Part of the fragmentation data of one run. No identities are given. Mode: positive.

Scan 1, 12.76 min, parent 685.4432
> 685.4366 100

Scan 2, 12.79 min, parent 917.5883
> 917.5811 100
> 886.5534 10
> 885.5518 14
> 640.2842 15
> 639.2817 40
> 608.2576 12
> 607.2546 30
> 606.2468 11
> 580.2643 24
> 579.2615 48
> 566.2477 11
> 565.2449 25
> 552.2736 17
> 503.2427 11

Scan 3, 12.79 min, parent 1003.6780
> 1003.6675 100
> 1001.7109 17
> 1000.7075 36
> 944.6445 13
> 943.6388 15
> 940.6656 6
> 630.2395 6
> 395.1321 7
> 377.1248 19
> 359.1113 10
> 337.2042 6
> 337.1677 6
> 337.1081 5
> 333.1311 7

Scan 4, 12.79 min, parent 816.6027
> 816.5984 100
> 815.0873 7
> 814.6298 6
> 705.4667 10
> 704.4683 11
> 686.4830 6
> 685.4233 4
> 605.4539 6
> 604.4431 14
> 158.0910 5
> 156.1368 5
> 153.1346 6
> 150.1288 9
> 122.0960 4

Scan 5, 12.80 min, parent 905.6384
> 905.6301 100
> 903.6166 61
> 902.5839 28
> 846.6150 10
> 845.6072 11
> 793.4990 12
> 592.2558 17
> 563.2717 12
> 349.1778 10
> 339.1105 13
> 321.0948 13
> 275.0936 12
> 241.1697 12
> 238.2197 12

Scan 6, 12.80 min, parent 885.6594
> 885.6517 100
> 883.6213 3
> 882.5953 6
> 774.5486 5
> 773.5179 8
> 661.4186 3
> 643.4678 7
> 306.2083 4
> 226.1583 3
> 224.1486 4
> 220.2034 4
> 220.1364 3

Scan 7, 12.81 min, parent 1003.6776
> 1003.6710 100
> 1001.7102 23
> 1000.7036 22
> 999.6951 4
> 944.6552 7
> 943.6440 12
> 433.1855 5
> 378.1254 7
> 377.1229 20
> 359.1155 7
> 349.1286 5
> 333.1320 5
> 331.1150 8
> 313.1053 5

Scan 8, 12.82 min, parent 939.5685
> 939.5621 100
> 662.2692 8
> 661.2598 9
> 647.2366 6
> 631.2462 8
> 630.2405 44
> 629.2370 94
> 573.2474 8
> 570.2241 9
> 568.2407 7
> 558.2140 9
> 515.2376 8
> 514.2325 9
> 510.2335 7

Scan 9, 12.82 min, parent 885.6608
> 885.6537 100
> 883.7056 4
> 882.5782 6
> 775.5356 4
> 774.5275 4
> 773.5278 7
> 671.4464 4
> 644.4873 6
> 643.4636 6
> 560.3150 9
> 375.1652 4
> 356.1472 5
> 247.0945 6
> 225.1413 6

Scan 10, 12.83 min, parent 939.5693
> 939.5577 58
> 661.2617 8
> 631.2415 11
> 630.2396 30
> 629.2357 100
> 585.2453 9
> 571.2292 6
> 570.2224 5
> 567.2408 7
> 558.2278 9
> 553.2230 6
> 542.2134 6
> 515.2333 14
> 514.2314 16

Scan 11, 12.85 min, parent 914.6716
> 886.5532 16
> 885.5511 25
> 640.2841 24
> 639.2811 64
> 608.2572 18
> 607.2535 60
> 606.2454 20
> 580.2646 36
> 579.2609 100
> 566.2479 14
> 565.2438 41
> 552.2723 29
> 521.2534 16
> 503.2440 21

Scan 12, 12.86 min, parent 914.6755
> 886.5480 19
> 885.5480 28
> 640.2810 26
> 639.2781 79
> 608.2547 21
> 607.2516 63
> 606.2436 21
> 580.2614 47
> 579.2576 100
> 566.2462 14
> 565.2414 45
> 552.2709 37
> 521.2519 19
> 503.2416 23

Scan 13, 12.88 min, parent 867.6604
> 867.6518 100
> 865.5956 15
> 865.5005 38
> 864.5972 9
> 650.4877 5
> 627.3871 7
> 584.2495 8
> 533.2706 7
> 519.3674 8
> 262.0930 6
> 157.1210 6

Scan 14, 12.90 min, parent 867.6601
> 867.6554 100
> 865.6301 5
> 865.5197 30
> 864.5892 6
> 863.5896 6
> 750.9921 6
> 586.3998 4
> 585.4001 5
> 583.2527 7
> 533.2449 4

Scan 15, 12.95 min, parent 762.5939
> 762.5851 100
> 759.6375 8
> 759.5648 10
> 650.4551 12
> 607.4755 12
> 606.4763 35
> 494.3458 13
> 476.3411 8
> 449.3491 11
> 448.3415 16
> 420.3336 8
> 389.2505 9
> 336.2173 14
> 234.1508 8

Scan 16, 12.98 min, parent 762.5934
> 762.5896 100
> 759.5695 8
> 650.4683 13
> 607.4797 12
> 606.4694 30
> 604.4582 8
> 495.3550 13
> 494.3448 21
> 448.3471 11
> 364.2195 11
> 337.2265 8
> 336.2176 15
> 234.1476 7
> 207.1409 7

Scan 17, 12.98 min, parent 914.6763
> 914.6678 40
> 886.5510 20
> 885.5552 36
> 640.2836 39
> 639.2825 71
> 607.2563 64
> 606.2454 33
> 580.2656 46
> 579.2612 100
> 565.2456 39
> 552.2738 44
> 521.2550 21
> 503.2461 34
> 351.1062 27

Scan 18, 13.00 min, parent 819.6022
> 819.5920 100
> 817.5809 57
> 816.6051 6
> 708.4828 7
> 707.4709 16
> 706.4426 8
> 705.4518 12
> 648.5486 5
> 593.3267 6
> 577.3363 6
> 482.2723 7
> 477.3209 9
> 352.1473 6
> 184.0757 6

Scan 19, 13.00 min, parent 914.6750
> 914.6683 63
> 912.6589 22
> 885.5514 40
> 857.6135 51
> 640.2811 31
> 639.2797 81
> 608.2545 31
> 607.2521 62
> 606.2458 21
> 580.2654 44
> 579.2593 100
> 565.2450 40
> 552.2723 37
> 351.1079 40

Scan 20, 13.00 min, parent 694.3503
> 691.4550 5
> 656.3135 31
> 655.3188 51
> 654.3189 48
> 653.3162 100
> 653.1586 5
> 652.3456 7
> 639.2851 10
> 638.2974 11
> 637.2835 10
> 576.3580 4
> 575.3633 7
> 385.2455 4
> 108.9854 5

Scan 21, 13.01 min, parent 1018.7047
> 1016.7296 42
> 1015.7236 94
> 1014.7188 100
> 958.6851 19
> 957.6530 24
> 955.7089 16
> 954.6812 20
> 388.1721 16
> 360.1880 18
> 350.1329 38
> 349.1287 31
> 331.1285 19
> 321.1370 23
> 285.1056 23

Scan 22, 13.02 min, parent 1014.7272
> 1014.7206 100
> 1012.7059 64
> 957.6586 18
> 954.7035 11
> 953.6927 8
> 952.6899 17
> 840.5599 8
> 406.1870 8
> 388.1717 14
> 367.1366 19
> 350.1338 16
> 349.1278 27
> 342.1687 9
> 303.1237 9

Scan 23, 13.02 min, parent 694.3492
> 692.4674 5
> 691.4470 5
> 657.3127 6
> 656.3275 21
> 655.3176 59
> 654.3234 44
> 653.3182 100
> 639.2769 8
> 638.2803 9
> 637.2930 12
> 605.4059 3
> 599.2563 5
> 357.0756 5

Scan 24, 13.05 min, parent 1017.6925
> 1017.6896 92
> 1015.7259 72
> 1014.7190 100
> 1013.7123 28
> 1012.7084 8
> 958.6635 7
> 957.6608 7
> 954.6946 10
> 406.1857 7
> 367.1374 16
> 350.1336 13
> 349.1305 27
> 331.1142 17
> 314.1802 8

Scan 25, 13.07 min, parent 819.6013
> 819.5963 100
> 817.5829 19
> 763.5364 3
> 708.5388 4
> 708.4861 6
> 707.4713 22
> 706.4571 4
> 705.4455 6
> 651.4040 5
> 593.3232 4
> 551.4111 3
> 477.3177 7
> 418.2627 5
> 342.2049 5

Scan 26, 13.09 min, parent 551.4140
> 551.4071 100
> 549.3555 5
> 351.2180 6
> 298.3415 4

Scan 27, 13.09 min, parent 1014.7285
> 1014.7178 100
> 1012.7114 50
> 958.6824 8
> 957.6692 11
> 954.7030 19
> 952.6780 7
> 902.5803 7
> 901.5895 9
> 407.1895 7
> 406.1823 14
> 388.1754 11
> 350.1308 15
> 349.1310 21
> 331.1154 7

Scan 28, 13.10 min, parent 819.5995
> 819.5938 100
> 817.5881 11
> 816.7009 5
> 708.4926 6
> 707.4722 19
> 706.5351 5
> 705.4670 5
> 595.3891 10
> 477.3246 9
> 306.1911 7

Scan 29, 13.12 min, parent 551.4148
> 551.4097 100
> 549.3059 5

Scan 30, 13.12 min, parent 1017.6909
> 1017.6842 100
> 1015.7275 48
> 1014.7242 69
> 1013.7156 7
> 845.5367 10
> 428.1616 7
> 367.1381 13
> 351.1275 7
> 350.1308 13
> 349.1292 31
> 332.1221 7
> 331.1166 10
> 303.1227 8
> 275.1405 7

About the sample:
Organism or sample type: Cyanobacteria
Acquired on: maXis
Preparation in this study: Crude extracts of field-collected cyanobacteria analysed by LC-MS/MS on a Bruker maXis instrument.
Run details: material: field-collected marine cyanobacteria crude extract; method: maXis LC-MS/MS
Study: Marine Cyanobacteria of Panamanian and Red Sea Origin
